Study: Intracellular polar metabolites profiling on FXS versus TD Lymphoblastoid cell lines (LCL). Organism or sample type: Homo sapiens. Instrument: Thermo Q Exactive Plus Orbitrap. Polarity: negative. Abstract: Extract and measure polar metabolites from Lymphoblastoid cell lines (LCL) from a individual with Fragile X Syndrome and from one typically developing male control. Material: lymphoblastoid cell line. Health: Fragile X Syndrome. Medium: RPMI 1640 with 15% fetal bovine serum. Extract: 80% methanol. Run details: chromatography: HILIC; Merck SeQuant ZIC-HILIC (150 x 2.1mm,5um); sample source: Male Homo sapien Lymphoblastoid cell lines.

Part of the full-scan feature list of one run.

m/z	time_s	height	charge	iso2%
697.292	115	4.4e4	-	-
315.137	115	4.2e4	-	-
358.224	115	1.4e5	-	-
538.521	115	1.1e5	1	-
341.233	115	8.7e4	-	-
321.220	115	7.1e4	-	-
534.490	115	5.5e4	-	-
291.200	115	4.7e4	-	-
270.252	115	3.8e4	-	-
508.474	115	3.8e4	-	-
327.164	115	3.8e4	-	-
599.501	115	3.8e4	-	-
564.536	115	3.7e4	1	-
750.546	117	1.4e5	1	-
724.529	117	1.1e5	1	-
303.233	117	9.1e4	1	-
301.239	117	7.8e4	-	-
305.189	117	7.4e4	-	-
714.509	117	6.9e4	-	-
223.206	117	6.9e4	-	-
332.208	117	6.7e4	-	-
242.176	117	5.8e4	-	-
343.168	117	5.0e4	1	-
446.073	117	4.4e4	-	-
360.239	117	1.5e5	1	-
482.176	117	6.3e4	-	-
283.228	117	4.3e4	-	-
259.118	117	3.9e4	-	-
283.147	117	3.8e4	-	-
271.155	118	2.7e5	1	-
248.080	118	2.7e5	2	-
818.557	118	1.8e5	-	-
281.143	118	1.2e5	-	-
645.451	118	9.8e4	-	-
304.065	118	9.5e4	-	-
249.186	118	8.5e4	-	-
688.493	118	7.2e4	1	-
225.186	118	6.2e4	-	-
740.525	118	5.6e4	-	-
307.205	118	5.2e4	-	-
698.558	118	3.8e4	-	-
327.233	118	3.7e4	-	-
225.072	118	2.3e5	1	-
336.327	118	2.2e5	1	-
267.197	118	1.8e5	1	-
277.145	118	1.4e5	1	-
255.197	118	5.8e4	-	-
420.250	118	5.7e4	-	-
436.245	118	4.5e4	-	-
433.333	118	3.8e4	-	-
236.096	119	3.2e5	1	-
213.186	119	2.0e5	-	-
846.588	119	1.9e5	-	-
742.541	119	1.5e5	1	-
168.988	119	1.3e5	-	-
178.061	119	9.1e4	-	-
752.551	119	8.1e4	-	-
844.572	119	8.0e4	-	-
842.557	119	7.9e4	-	-
295.228	119	7.4e4	-	-
343.249	119	7.4e4	-	-
868.572	119	7.2e4	-	-
205.073	119	7.2e4	-	-
285.134	119	7.0e4	-	-
413.197	119	5.4e4	-	-
124.039	119	5.0e4	-	-
321.171	119	4.1e4	-	-
355.168	119	4.0e4	-	-
237.186	119	3.9e4	-	-
346.187	119	3.8e4	-	-
255.160	120	2.2e5	1	-
239.129	120	1.5e5	-	-
251.165	120	1.2e5	1	-
241.072	120	6.9e4	-	-
223.134	120	6.1e4	-	-
346.177	120	5.3e4	-	-
671.467	120	5.1e4	-	-
619.435	120	5.0e4	-	-
647.618	120	4.8e4	-	-
646.454	120	4.1e4	-	-
425.219	120	3.9e4	-	-
357.229	120	3.8e4	-	-
549.105	121	3.1e5	1	8
297.171	121	2.8e5	1	-
283.192	121	2.4e5	1	-
295.155	121	1.7e5	1	-
263.142	121	1.6e5	-	-
139.112	121	1.6e5	-	-
134.894	121	1.5e5	-	-
311.151	121	1.5e5	1	-
195.138	121	1.5e5	-	-
716.525	121	1.4e5	-	-
778.561	121	1.3e5	-	-
325.201	121	1.2e5	-	-
385.166	121	1.1e5	-	-
244.138	121	1.1e5	-	-
281.176	121	1.0e5	1	-
768.556	121	9.6e4	-	-
376.234	121	9.0e4	1	-
804.577	121	8.5e4	-	-
225.149	121	8.4e4	-	-
371.244	121	8.4e4	1	-
97.028	121	7.9e4	-	-
395.244	121	7.8e4	1	-
870.588	121	7.2e4	-	-
235.170	121	6.7e4	-	-
285.171	121	5.6e4	-	-
251.129	121	5.3e4	-	-
133.065	121	5.1e4	-	-
249.113	121	4.4e4	-	-
351.182	121	4.0e4	-	-
365.197	121	3.8e4	-	-
274.049	121	3.3e5	2	-
307.155	121	2.3e5	1	10
283.155	121	1.8e5	-	-
265.157	121	1.5e5	-	-
301.217	121	1.3e5	1	-
267.160	121	1.2e5	1	-
646.615	121	6.6e4	-	-
413.218	121	6.4e4	-	-
241.181	121	6.0e4	-	-
474.234	121	5.4e4	-	-
385.179	121	4.9e4	-	-
341.197	121	4.6e4	-	-
315.218	121	4.0e4	-	-
323.187	121	3.7e4	-	-
794.556	122	3.0e5	-	-
265.181	122	2.7e5	1	-
265.108	122	2.3e5	1	-
279.160	122	1.8e5	1	-
117.018	122	1.7e5	-	-
291.160	122	1.6e5	1	-
279.124	122	1.2e5	-	-
197.154	122	1.2e5	-	-
847.592	122	1.0e5	-	-
219.175	122	8.8e4	-	-
819.560	122	7.6e4	-	-
341.161	122	7.6e4	-	-
399.239	122	7.3e4	1	-
257.139	122	6.3e4	-	-
249.126	122	5.0e4	-	-
348.203	122	4.3e4	-	-
431.171	122	3.7e4	-	-
323.150	123	1.4e5	1	-
247.170	123	1.2e5	-	-
237.149	123	7.6e4	-	-
415.234	123	7.2e4	-	-
647.466	123	5.5e4	1	-
490.230	123	5.1e4	-	-
528.274	123	5.0e4	-	-
447.215	123	4.0e4	1	-
359.244	123	3.9e4	-	-
530.251	123	3.7e4	-	-
185.154	124	2.4e5	-	-
821.576	124	2.2e5	-	-
327.218	124	1.6e5	1	-
249.149	124	1.4e5	-	-
183.138	124	8.6e4	-	-
207.139	124	8.2e4	-	-
409.223	124	8.0e4	-	-
362.172	124	6.6e4	-	-
227.165	124	6.6e4	-	-
267.124	124	5.7e4	-	-
136.862	124	5.1e4	-	-
333.207	124	5.0e4	-	-
236.079	124	4.6e4	-	-
125.023	124	3.9e4	-	-
673.482	124	9.3e4	1	17
385.224	124	5.5e4	-	-
349.202	124	4.2e4	-	-
243.196	124	3.9e4	-	-
275.165	124	3.9e4	-	-
209.154	125	2.1e5	-	-
94.003	125	2.1e5	-	-
285.207	125	2.0e5	1	-
744.556	125	1.5e5	-	-
795.560	125	1.2e5	-	-
200.129	125	1.1e5	-	-
806.592	125	8.1e4	-	-
204.088	125	6.5e4	-	-
235.082	125	6.2e4	-	-
343.177	125	6.1e4	-	-
235.134	125	4.8e4	-	-
137.096	125	4.8e4	-	-
702.544	125	4.7e4	-	-
401.161	125	4.5e4	-	-
161.060	125	4.3e4	-	-
126.018	125	4.2e4	-	-
616.472	125	1.1e5	1	-
599.321	125	5.6e4	-	-
339.182	125	4.6e4	-	-
209.094	127	2.5e5	-	-
763.562	127	2.2e5	1	26
417.156	127	1.1e5	-	-
174.066	127	8.3e4	-	-
299.187	127	8.2e4	1	-
196.062	127	7.3e4	-	-
89.013	127	6.4e4	-	-
229.084	127	6.4e4	-	-
197.118	127	6.2e4	-	-
